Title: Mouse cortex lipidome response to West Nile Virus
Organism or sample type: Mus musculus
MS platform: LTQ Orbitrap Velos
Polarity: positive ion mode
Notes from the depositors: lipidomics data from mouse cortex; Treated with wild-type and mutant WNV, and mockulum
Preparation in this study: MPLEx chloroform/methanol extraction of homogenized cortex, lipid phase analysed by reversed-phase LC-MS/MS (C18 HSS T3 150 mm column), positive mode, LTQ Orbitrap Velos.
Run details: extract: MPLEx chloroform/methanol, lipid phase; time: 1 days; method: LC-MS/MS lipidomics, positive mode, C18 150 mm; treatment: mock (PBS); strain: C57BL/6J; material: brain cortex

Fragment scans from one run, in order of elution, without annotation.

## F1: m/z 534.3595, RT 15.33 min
431.254=2
432.272=8
433.263=19
487.694=2
488.366=21
489.329=100

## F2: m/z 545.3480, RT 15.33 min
101.942=7
104.107=62
105.110=18
149.166=6
184.073=100
185.076=42
186.077=24
263.031=8
319.099=8
376.159=7
431.224=14
454.940=7
485.203=17
531.565=6
543.168=7

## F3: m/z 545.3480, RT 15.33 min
184.103=17
184.992=3
186.011=4
190.979=2
207.963=2
243.009=4
290.218=1
315.090=3
335.320=3
431.235=3
471.331=1
483.503=2
485.249=34
486.189=3
487.406=27
501.692=3
526.460=6
528.460=100
529.463=64

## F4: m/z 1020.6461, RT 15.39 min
366.356=14
380.769=10
464.724=4
532.287=100
533.206=37
664.654=11
785.421=6
792.363=5
959.501=17
1002.493=28

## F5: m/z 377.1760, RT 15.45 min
108.884=1
159.069=1
192.081=1
193.925=1
220.255=1
250.769=1
263.046=10
264.049=38
265.051=52
301.007=1
319.111=2
320.112=36
321.114=100
334.726=1
377.177=50

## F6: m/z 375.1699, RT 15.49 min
263.046=48
319.109=100
375.171=55

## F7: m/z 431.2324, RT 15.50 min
98.984=2
263.046=10
319.109=61
375.171=100

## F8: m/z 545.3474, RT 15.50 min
104.107=51
105.110=10
122.935=2
123.129=2
150.089=2
171.831=2
184.073=100
185.076=17
208.255=2
258.107=3
302.834=2
327.231=2
350.266=2
360.971=2
374.885=2
394.939=2
431.217=8
484.150=2
504.326=3
527.335=4
532.348=2
545.342=7

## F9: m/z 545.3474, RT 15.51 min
184.029=33
185.003=3
526.330=100
527.364=71

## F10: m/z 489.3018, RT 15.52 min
102.927=3
115.124=3
131.121=3
263.036=7
319.110=5
320.110=14
321.115=14
375.168=16
376.174=68
377.178=100
393.296=4
432.231=8
433.240=19

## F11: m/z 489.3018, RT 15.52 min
376.174=5
377.234=12
431.410=4
432.266=34
433.242=100
434.137=3

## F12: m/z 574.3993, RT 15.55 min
133.047=2
177.009=1
221.030=1
265.083=1
291.224=1
335.273=4
375.373=1
381.212=1
387.298=1
389.273=100
390.102=2
403.294=7
404.293=1
431.284=4
433.366=1
447.441=2
469.419=5
487.226=39
511.360=3
512.283=1
516.221=4
528.098=3
529.401=56
556.271=32
557.320=2

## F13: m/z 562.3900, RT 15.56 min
273.993=3
313.150=2
331.162=1
355.150=1
398.398=1
421.282=5
431.430=2
433.263=2
449.700=1
451.153=37
452.186=100
453.138=2
456.273=1
461.253=1
487.420=12
488.259=4
489.293=2
498.407=3
499.405=6
501.276=2
506.199=2
517.357=9
518.594=1
526.595=2
544.138=7
544.835=8
545.602=3

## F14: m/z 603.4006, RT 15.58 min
211.107=15
245.954=21
263.194=22
265.284=51
303.309=20
356.376=9
402.264=15
431.401=32
455.083=23
481.315=7
486.933=27
490.251=31
519.365=22
527.164=37
542.260=14
543.389=24
545.377=15
547.404=100
548.552=10
560.492=41
561.275=15
585.610=72
586.646=10

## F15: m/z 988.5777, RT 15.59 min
279.101=14
481.188=33
502.193=70
531.283=32
532.573=26
548.816=6
560.814=7
577.506=20
603.361=10
615.233=12
623.043=22
647.954=15
683.388=27
765.060=5
782.396=37
785.817=14
803.697=89
816.828=15
879.922=10
901.667=37
903.639=13
927.562=18
945.330=34
950.559=78
955.631=46
970.470=100
976.578=77

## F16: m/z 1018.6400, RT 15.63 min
359.148=10
379.884=21
501.323=27
509.712=18
510.330=23
530.190=14
531.333=100
532.311=95
534.710=9
541.202=22
571.488=10
586.791=13
595.468=14
634.672=10
646.494=9
759.066=15
795.310=11
827.734=18
889.315=10
891.463=9
943.668=12
954.771=8
955.710=7
957.733=18
981.741=13
982.677=10
1000.776=25
1001.556=21

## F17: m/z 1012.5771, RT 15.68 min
315.666=21
349.210=16
525.087=19
531.195=18
545.213=31
546.360=17
547.195=17
549.220=17
655.295=17
656.103=15
661.200=20
686.340=26
877.974=16
902.675=17
909.953=45
925.688=71
928.582=19
938.577=22
953.385=20
954.601=20
956.434=52
966.584=19
976.687=29
977.422=20
978.503=22
994.592=100
995.808=36
998.215=26

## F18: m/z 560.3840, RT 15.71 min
121.012=2
169.197=2
221.185=2
233.089=2
257.292=3
287.285=2
297.761=2
299.256=2
329.216=2
343.227=2
417.236=2
425.940=2
436.154=2
440.420=2
477.054=7
486.703=4
497.470=45
499.227=7
502.268=100
505.716=3
514.261=4
515.369=12
524.507=4
525.320=7
541.564=3
542.550=9
543.555=13
544.619=2

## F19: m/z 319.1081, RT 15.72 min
206.073=1
236.120=2
263.046=100
302.166=4
319.109=37

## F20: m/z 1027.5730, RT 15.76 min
253.182=2
361.290=9
385.317=8
437.371=1
446.115=2
502.289=32
508.292=11
526.257=100
527.152=4
546.397=1
571.218=2
628.465=2
667.382=1
672.316=2
687.352=1
699.240=2
783.682=2
842.643=1
907.577=1
940.233=1
942.571=5
966.522=2
967.785=4
982.434=2
983.777=3
988.336=2
1009.353=5
1010.124=1

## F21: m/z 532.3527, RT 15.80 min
319.109=4
375.171=100
431.234=82
487.296=29
532.354=5

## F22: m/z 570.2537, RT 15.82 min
124.937=1
133.086=1
167.979=25
184.073=17
185.990=4
373.212=1
385.273=1
496.207=2
509.203=100
527.214=4
570.256=47

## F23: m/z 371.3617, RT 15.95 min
111.021=1
129.086=9
147.038=8
149.189=1
161.104=1
195.032=2
241.081=11
242.272=2
259.174=33
268.281=1
280.221=2
282.272=2
283.173=1
291.219=1
294.343=2
295.178=12
308.287=6
311.125=3
325.267=9
326.176=46
327.171=1
328.974=8
353.294=14
355.045=100
356.030=2

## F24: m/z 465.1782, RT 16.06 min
331.179=4
369.132=1
377.210=3
387.152=62
409.083=22
433.144=100
447.295=2
448.384=1

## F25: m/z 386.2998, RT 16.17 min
109.099=11
173.128=9
175.152=11
207.178=7
219.221=11
238.108=6
248.183=9
255.323=13
256.093=7
259.203=8
271.119=8
274.226=7
298.160=23
300.711=7
301.956=7
320.303=9
323.187=19
327.089=17
328.042=7
330.266=18
331.199=18
340.353=10
341.352=18
343.163=6
344.299=12
350.297=11
358.393=7
368.381=100

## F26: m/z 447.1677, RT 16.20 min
141.157=2
147.105=1
158.985=5
177.058=6
187.065=1
193.021=1
195.050=2
205.036=2
213.153=1
215.101=11
223.038=10
241.151=5
243.232=2
258.966=18
271.203=15
279.077=21
289.177=3
307.216=1
335.095=91
391.101=100
428.504=1
429.351=2
430.369=1
431.215=2

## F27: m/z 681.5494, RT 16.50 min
172.002=10
194.986=20
212.157=20
259.207=18
269.181=12
276.203=25
277.122=19
278.193=22
282.119=57
292.221=9
294.221=100
296.242=15
316.277=12
352.335=30
353.329=17
386.273=10
487.398=17
505.510=15
525.369=10
581.480=10
583.326=10
587.436=14
605.606=28
621.260=10
622.438=13
623.468=57
637.254=13
663.396=50

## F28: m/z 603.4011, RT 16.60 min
243.164=1
245.121=1
265.235=2
347.169=1
349.920=1
447.330=2
461.269=1
462.316=2
494.713=1
497.271=2
501.341=1
503.193=2
505.412=2
518.052=6
518.997=2
529.581=1
540.336=1
544.256=3
545.336=100
546.115=2
547.362=3
558.455=2
559.242=2
581.467=1
585.423=10
586.441=5
594.546=3

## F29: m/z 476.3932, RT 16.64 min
341.323=1
413.306=100
414.251=2
431.293=80
458.155=2
459.196=4

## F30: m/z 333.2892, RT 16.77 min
109.135=1
123.116=2
130.122=3
151.063=1
170.089=10
179.128=4
189.113=2
192.908=1
204.028=2
205.999=30
240.204=3
249.202=2
250.093=42
250.876=1
255.092=1
263.142=1
273.241=3
275.281=3
277.241=5
291.213=2
297.193=1
305.199=2
315.255=5
316.102=100

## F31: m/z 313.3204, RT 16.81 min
91.123=5
129.000=10
142.057=72
172.126=64
173.165=5
183.084=17
201.172=23
205.030=19
213.191=4
215.121=6
225.287=3
229.253=3
239.090=17
241.206=25
247.179=5
248.944=3
251.130=4
253.198=43
254.156=5
257.129=22
263.248=26
267.230=5
271.223=8
281.285=75
285.293=4
295.219=100
296.183=23
301.139=5

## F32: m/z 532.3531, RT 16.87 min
319.108=4
375.171=100
431.233=80
487.296=29
532.353=5

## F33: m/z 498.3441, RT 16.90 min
104.107=7
105.110=2
124.999=1
184.073=100
185.077=41
186.077=30
480.333=3
498.345=3

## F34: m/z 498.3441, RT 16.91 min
183.989=78
185.000=36
186.006=27
453.346=1
478.287=4
479.548=1
480.343=100
481.389=2

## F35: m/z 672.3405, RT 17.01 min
210.183=8
233.918=20
281.007=9
292.202=8
332.046=10
390.266=19
459.319=23
485.453=19
487.273=9
498.394=11
516.479=15
518.472=53
519.435=11
531.425=13
540.524=9
555.461=9
569.422=8
574.464=13
581.325=16
598.401=8
609.852=9
613.524=34
615.550=14
627.498=29
628.226=9
637.454=13
654.518=100
655.580=75

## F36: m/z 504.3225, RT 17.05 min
164.947=2
222.149=2
267.220=3
281.083=7
282.119=3
292.328=3
297.040=3
298.120=3
310.294=2
353.706=3
358.353=2
361.241=2
363.238=100
375.958=3
412.788=3
416.139=2
420.168=3
421.656=3
445.042=4
445.743=3
448.390=4
453.429=3
454.161=4
458.285=4
460.382=4
461.355=5
486.297=25
487.352=25

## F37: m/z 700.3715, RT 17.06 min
104.107=3
106.849=2
146.981=16
175.015=5
181.025=17
184.073=6
203.011=2
221.083=2
225.042=2
227.046=6
231.078=4
257.054=3
277.210=2
283.108=16
313.119=43
313.272=11
328.957=7
331.126=2
339.171=2
369.181=45
391.108=2
459.248=9
487.127=19
526.610=2
540.716=2
543.189=100
599.252=58
655.315=9

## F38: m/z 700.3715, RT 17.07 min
388.058=2
518.429=14
579.445=1
597.276=3
599.309=22
602.089=2
615.361=1
624.317=9
639.220=1
641.522=4
642.328=4
655.306=100
656.145=6
657.471=2
673.134=1
682.340=7
683.549=1

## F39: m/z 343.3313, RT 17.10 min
114.084=4
149.106=10
183.193=5
187.169=12
209.228=11
213.172=52
214.249=34
217.220=6
221.142=10
227.085=8
245.282=6
254.084=5
259.159=5
267.295=3
271.228=16
283.172=17
287.296=5
298.294=6
299.196=15
300.113=5
301.904=4
312.292=12
314.247=13
315.392=100
325.262=21

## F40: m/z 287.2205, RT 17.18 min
125.024=1
163.114=4
171.140=2
172.861=1
174.968=3
177.012=100
187.066=2
189.214=1
203.203=2
217.275=2
223.250=2
224.909=3
227.180=4
241.237=4
243.265=1
244.020=1
245.151=6
256.274=2
269.176=48
270.246=4

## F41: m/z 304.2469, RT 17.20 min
108.029=12
115.122=18
132.162=34
150.076=23
171.879=29
178.136=30
204.906=12
215.200=34
220.217=26
232.904=40
245.089=33
248.216=20
260.187=33
263.886=18
286.126=100
287.118=53

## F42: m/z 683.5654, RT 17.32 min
172.159=22
198.074=41
210.147=12
212.120=13
228.009=24
230.160=38
256.255=34
259.212=17
263.228=12
269.258=30
276.278=15
277.211=11
278.280=17
280.245=65
294.168=84
296.217=29
354.397=65
386.250=42
489.500=14
580.228=20
585.559=13
598.322=22
607.496=100
625.485=80
627.396=13
631.813=14
639.286=14
665.408=35

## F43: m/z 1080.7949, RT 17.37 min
271.742=3
291.293=8
344.178=9
349.187=12
425.352=15
682.331=11
755.624=22
831.882=14
902.564=8
915.016=9
918.528=14
930.496=13
946.732=9
975.832=4
993.523=14
995.561=12
1018.644=11
1020.549=18
1022.786=12
1035.441=12
1036.978=15
1041.413=5
1051.686=3
1054.789=14
1058.664=4
1062.569=39
1063.673=100
1075.004=6

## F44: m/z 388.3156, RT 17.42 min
147.140=1
163.011=2
219.171=1
264.180=2
265.187=1
279.086=1
280.276=5
280.928=1
283.115=2
302.853=2
304.275=3
307.066=2
325.306=11
332.159=2
333.119=1
334.253=1
341.360=2
343.157=100
343.773=2
346.190=2
353.385=1
370.352=5
371.202=16

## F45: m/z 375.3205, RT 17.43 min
93.097=10
107.053=23
109.112=7
111.087=13
117.028=4
125.077=27
135.036=49
142.053=20
144.129=2
152.041=4
153.023=15
155.053=25
170.047=22
171.153=9
172.065=57
173.123=5
188.073=100
216.208=24
217.151=11
233.064=2
263.026=3
284.271=2
312.263=2
319.189=49
330.342=4
339.282=1
357.307=9
358.290=4

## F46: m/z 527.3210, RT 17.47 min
135.054=3
163.193=1
191.075=54
386.259=8
398.117=56
452.273=1
454.102=55
469.388=7
471.213=1
476.775=2
483.356=1
484.214=9
508.789=3
509.568=20
510.287=100
527.316=2

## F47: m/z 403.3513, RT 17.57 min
94.934=3
128.953=9
135.079=5
152.152=3
173.012=4
206.070=5
283.263=32
284.266=100
298.685=4
310.783=5
352.799=4
395.201=4

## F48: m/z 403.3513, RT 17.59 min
233.086=5
247.248=5
259.152=4
263.062=4
273.233=7
283.321=20
284.264=100
312.125=6
317.220=6
320.982=4
325.310=3
329.051=47
331.306=6
340.340=9
343.050=9
344.271=6
345.247=10
347.068=4
357.163=5
358.239=74
359.325=6
360.224=5
361.243=9
362.229=5
373.281=3
385.296=55
386.363=16
388.458=3

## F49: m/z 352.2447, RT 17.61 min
137.052=3
160.920=6
165.186=20
187.996=6
192.108=11
193.080=17
201.244=5
209.003=6
210.164=36
211.983=4
221.183=10
253.032=6
254.246=20
275.218=4
278.219=30
279.201=9
281.301=7
282.153=13
302.358=7
308.825=12
310.315=5
315.911=8
317.057=4
323.939=10
334.287=100
335.341=56
350.369=19

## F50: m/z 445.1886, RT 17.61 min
111.020=4
128.953=1
147.019=1
147.116=6
149.045=1
156.981=1
159.080=5
163.051=3
175.051=5
193.041=2
213.163=2
215.142=8
223.051=12
239.022=2
241.062=3
241.195=1
243.174=2
257.033=14
271.205=8
279.114=7
297.124=1
333.064=5
335.177=1
341.017=1
359.027=1
389.125=6
428.274=1
445.190=100

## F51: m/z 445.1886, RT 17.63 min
131.047=2
158.990=6
185.149=2
213.144=3
215.182=7
223.098=4
232.096=2
241.199=15
243.146=3
271.272=30
279.041=11
325.196=3
333.084=13
335.149=61
353.179=6
360.117=4
383.397=2
385.112=2
387.355=2
389.169=100
399.364=3
400.343=4
401.247=5
409.232=2
415.075=3
427.313=23
428.249=13
429.192=23
